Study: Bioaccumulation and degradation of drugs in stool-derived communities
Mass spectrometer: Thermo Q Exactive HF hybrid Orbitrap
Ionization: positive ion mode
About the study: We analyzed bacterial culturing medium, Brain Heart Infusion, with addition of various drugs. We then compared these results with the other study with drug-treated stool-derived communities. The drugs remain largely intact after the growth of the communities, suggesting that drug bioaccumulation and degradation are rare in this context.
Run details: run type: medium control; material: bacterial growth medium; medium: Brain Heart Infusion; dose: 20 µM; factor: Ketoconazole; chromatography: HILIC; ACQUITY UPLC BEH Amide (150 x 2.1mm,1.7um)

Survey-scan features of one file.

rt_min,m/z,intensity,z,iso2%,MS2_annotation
2.21,263.1426,6.0e6,1,-,
2.22,300.1556,1.1e7,1,-,C13H22N3O5+
2.23,256.1769,2.3e7,1,-,C11H22N5O2+
2.23,212.1031,2.2e7,1,-,C9H14N3O3+
2.23,301.1296,9.0e6,1,-,C15H17N4O3+
2.24,192.0867,5.1e7,1,1,C7H14NO5+
2.24,295.1652,5.2e6,1,-,C15H23N2O4+
2.25,217.0971,7.2e6,1,-,
2.26,63.5402,1.2e7,-,-,
2.26,195.1129,1.1e7,1,-,C10H15N2O2+
2.26,393.2232,8.1e6,1,-,C17H33N2O8+
2.26,279.1374,5.3e6,1,-,C11H23N2O4S+
2.27,254.1610,1.1e9,1,1,
2.27,209.1034,1.0e8,1,-,C9H13N4O2+
2.27,63.5396,1.3e7,-,-,
2.27,255.1585,1.3e7,-,-,
2.27,276.1707,1.2e7,1,-,C15H22N3O2+
2.27,129.1023,9.5e6,1,-,
2.27,229.0642,5.2e6,-,-,C9H13N2O3S+
2.27,328.2231,2.0e7,1,2,
2.28,385.2447,9.8e7,1,3,C18H33N4O5+
2.28,103.0545,1.8e7,1,-,
2.28,247.0593,1.1e7,-,-,
2.28,366.1791,8.9e6,1,10,
2.28,461.2429,5.2e6,1,-,
2.28,112.8960,5.0e6,-,-,
2.28,205.0973,2.3e8,1,1,Tryptophan; C11H12N2O2 [M+H]+
2.28,188.0707,9.9e7,1,-,
2.28,423.2006,5.2e7,1,7,
2.28,243.0531,2.1e7,1,7,
2.28,461.1565,1.2e7,1,13,
2.29,166.0863,1.5e9,1,-,C9H12NO2+
2.29,120.0810,4.5e8,1,-,C8H10N+
2.29,103.0546,3.3e7,1,-,
2.29,281.0090,2.1e7,1,11,
2.29,118.0653,1.2e7,1,14,
2.29,131.0493,7.7e6,-,-,C9H7O+
2.29,149.0598,7.6e6,-,-,
2.29,107.0495,6.0e6,-,-,
2.30,241.9981,8.7e7,1,14,
2.30,445.0331,8.3e6,1,18,
2.30,293.1609,7.4e6,1,-,
2.30,325.9596,5.5e6,-,-,
2.30,228.1707,1.5e7,1,-,C11H22N3O2+
2.30,122.9247,1.4e7,-,-,
2.30,292.1171,1.1e7,1,11,
2.31,86.0968,1.7e8,-,-,
2.32,208.0138,5.5e7,1,13,
2.32,291.9751,6.0e6,-,-,
2.32,86.0969,3.7e8,1,-,
2.32,263.1391,9.4e6,1,-,
2.33,132.1020,2.0e9,1,-,
2.33,133.1054,1.3e8,1,-,
2.34,226.1551,1.3e8,1,-,C11H20N3O2+
2.35,320.1720,1.2e7,1,-,C15H22N5O3+
2.36,229.1548,2.3e8,1,1,
2.36,267.1107,1.5e7,1,7,
2.36,87.1006,8.8e6,-,-,
2.36,79.0217,6.9e6,-,-,
2.36,340.1635,5.7e6,1,-,C14H27KN3O4+
2.37,195.0878,1.8e7,1,-,C8H11N4O2+
2.37,212.1031,7.4e6,-,-,C9H14N3O3+
2.37,302.2076,6.3e6,1,-,
2.37,207.1420,5.9e6,-,-,
2.37,322.1763,5.3e6,1,-,
2.38,132.1020,1.0e9,-,-,
2.38,86.0968,3.0e8,1,-,
2.38,322.0550,1.7e7,-,-,C10H13KN5O5+
2.38,148.0969,1.2e7,-,-,C6H14NO3+
2.38,69.0704,9.1e6,-,-,
2.38,152.0568,5.6e6,-,-,
2.38,343.2342,5.2e6,-,-,
2.39,118.0864,4.1e9,1,1,
2.39,284.0990,1.5e7,-,-,C10H14N5O5+
2.39,249.1268,5.0e6,-,-,
2.40,156.0422,4.2e7,1,7,
2.40,273.1212,3.2e7,1,6,
2.40,117.7269,6.3e6,-,-,
2.40,235.1653,3.7e8,1,1,
2.40,345.2245,2.0e7,-,-,
2.40,176.1394,1.1e7,-,-,
2.40,352.2440,8.0e6,-,-,
2.40,462.3036,5.0e6,-,-,
2.41,119.0898,2.9e8,1,-,
2.42,115.0868,6.7e7,1,-,C5H11N2O+
2.42,228.1455,2.1e7,1,-,
2.42,693.4295,5.9e6,1,-,
2.42,288.1917,3.0e7,1,-,
2.42,118.1082,6.8e6,-,-,
2.43,576.3504,4.6e7,1,7,C28H46N7O6+
2.43,217.1547,3.2e7,1,-,
2.43,730.3592,2.2e7,1,14,C35H52N7O8S+
2.43,562.2906,1.2e7,1,-,C24H44N5O8S+
2.44,838.4456,1.6e7,1,11,
2.44,385.2446,6.3e6,1,-,C18H33N4O5+
2.44,150.0583,4.8e8,1,5,Methionine; C5H11NO2S [M+H]+
2.44,133.0319,8.5e7,1,4,C5H9O2S+
2.44,104.0531,2.4e7,1,4,C4H10NS+
2.44,158.1086,1.1e7,1,4,
2.44,239.1139,6.8e6,1,-,C10H15N4O3+
2.44,279.1340,5.2e6,1,-,tyrosyl-proline; C14H18N2O4 [M+H]+
2.44,213.1233,4.8e6,-,-,
2.45,237.1233,1.2e7,1,-,C12H17N2O3+
2.46,758.4085,2.1e7,1,11,C37H56N7O10+
2.46,690.3588,1.1e7,1,11,
2.46,619.2908,6.5e6,1,-,C29H43N6O7S+
2.46,267.1339,5.6e6,1,-,H-Thr-Phe-OH; C13H18N2O4 [M+H]+
2.46,652.4030,1.1e8,1,8,
2.46,332.2180,8.2e6,1,-,
2.47,144.1020,4.5e7,1,-,C7H14NO2+
2.47,138.0550,3.5e7,1,-,C7H8NO2+
2.47,281.1496,5.0e6,1,-,Val-Tyr; C14H20N2O4 [M+H]+
2.48,146.0924,4.8e7,1,-,
2.48,247.1112,1.1e7,1,4,
2.48,223.1078,8.2e6,1,-,
2.48,330.0599,5.4e6,-,-,
2.48,659.3400,4.9e6,1,12,
2.48,203.1392,2.2e7,1,-,C9H19N2O3+
2.48,674.3849,2.1e7,1,8,
2.48,79.0217,6.4e6,1,-,
2.48,686.3988,5.8e6,1,8,
2.49,215.1391,3.1e7,1,1,C10H19N2O3+
2.49,200.1395,3.1e7,1,-,C9H18N3O2+
2.50,140.0683,5.7e6,1,-,
2.50,90.9770,2.2e7,1,-,
2.51,162.0502,4.6e7,-,-,
2.52,214.1299,3.3e7,1,-,C8H16N5O2+
2.52,298.0252,2.2e7,1,2,
2.52,362.9265,1.4e7,1,2,
2.52,182.0813,8.7e6,1,-,
2.52,430.9140,8.1e6,1,3,
2.52,226.0452,6.9e6,1,-,
2.52,226.9515,1.1e8,1,1,
2.52,158.9642,2.7e7,1,1,
2.52,64.0163,1.3e7,1,-,
2.52,294.9391,1.2e7,1,2,
2.52,230.0377,8.9e6,1,-,
2.52,366.0126,5.5e6,1,-,
2.53,118.0865,2.3e8,1,-,
2.54,90.9770,5.6e7,-,-,
2.54,72.0813,4.4e7,1,-,
2.55,160.0346,2.1e7,1,-,
2.55,158.0925,9.7e6,1,-,C6H12N3O2+
2.55,242.0012,8.0e6,1,-,
2.55,79.0217,6.6e6,-,-,
2.55,309.9887,6.2e6,1,-,
2.55,211.1053,6.0e6,1,-,
2.55,258.1562,5.6e6,1,-,
2.55,233.0874,5.4e6,1,-,
2.56,162.1125,8.2e7,1,1,C7H16NO3+
2.56,174.0139,2.0e7,1,-,
2.56,165.1314,6.7e6,-,-,
2.56,233.1497,6.6e6,1,-,
2.56,477.1961,5.2e6,1,-,
2.56,104.0709,1.6e8,1,-,C4H10NO2+
2.56,189.1235,2.9e7,1,-,
2.56,87.0445,2.8e7,1,-,
2.56,86.0605,2.6e7,1,-,C4H8NO+
2.56,130.0864,1.6e7,1,-,C6H12NO2+
2.56,70.0656,1.1e7,1,-,
2.56,455.2135,9.3e6,1,5,C20H31N4O8+
2.56,105.0743,6.2e6,1,-,
2.56,508.2519,5.5e6,1,6,C22H34N7O7+
2.57,116.0708,3.4e8,1,-,
2.58,203.0527,1.2e7,1,-,
2.58,241.1160,8.9e6,1,-,
2.58,409.2060,6.4e6,1,-,C17H30N4NaO6+
2.58,308.1582,5.9e6,1,-,C13H23N3NaO4+
2.59,132.1021,2.3e7,-,-,C6H14NO2+
2.59,464.2484,1.0e7,1,-,C20H35N5NaO6+
2.59,266.1250,9.2e6,1,39,
2.59,294.1548,5.7e6,1,-,
2.60,186.1238,2.2e7,1,-,C8H16N3O2+
2.60,441.2348,1.1e7,1,-,C20H33N4O7+
2.60,259.0927,1.1e7,1,-,
2.60,442.2662,1.0e7,1,-,C20H36N5O6+
2.60,143.0816,6.5e6,-,-,
2.60,684.3932,5.5e6,1,9,
2.60,585.3245,4.9e6,1,-,
2.60,344.1819,2.0e7,1,2,
2.60,706.3233,8.4e6,1,11,C32H48N7O9S+
2.60,437.2149,5.2e6,1,-,
2.60,294.1450,4.9e6,1,-,
2.60,668.3618,4.9e6,1,10,
2.61,175.1078,8.7e7,1,-,Gly-Val; C7H14N2O3 [M+H]+
2.61,642.3461,6.5e6,1,7,C28H48N7O10+
2.61,449.2065,6.4e6,1,-,
2.62,187.1078,8.8e7,1,-,
2.62,261.1447,7.7e7,1,1,C11H21N2O5+
2.62,245.0769,5.6e6,-,-,
2.62,230.1500,1.4e7,1,-,C10H20N3O3+
2.62,79.0217,8.9e6,-,-,
2.62,86.0969,7.6e6,-,-,
2.62,217.0820,4.9e6,-,-,
2.63,752.9228,1.0e7,2,-,
2.63,856.4414,5.2e6,1,12,
2.64,219.1341,4.4e7,1,-,C9H19N2O4+
2.64,258.1087,1.3e7,1,-,
2.64,332.1818,8.5e6,1,4,
2.64,696.3332,8.3e6,1,9,
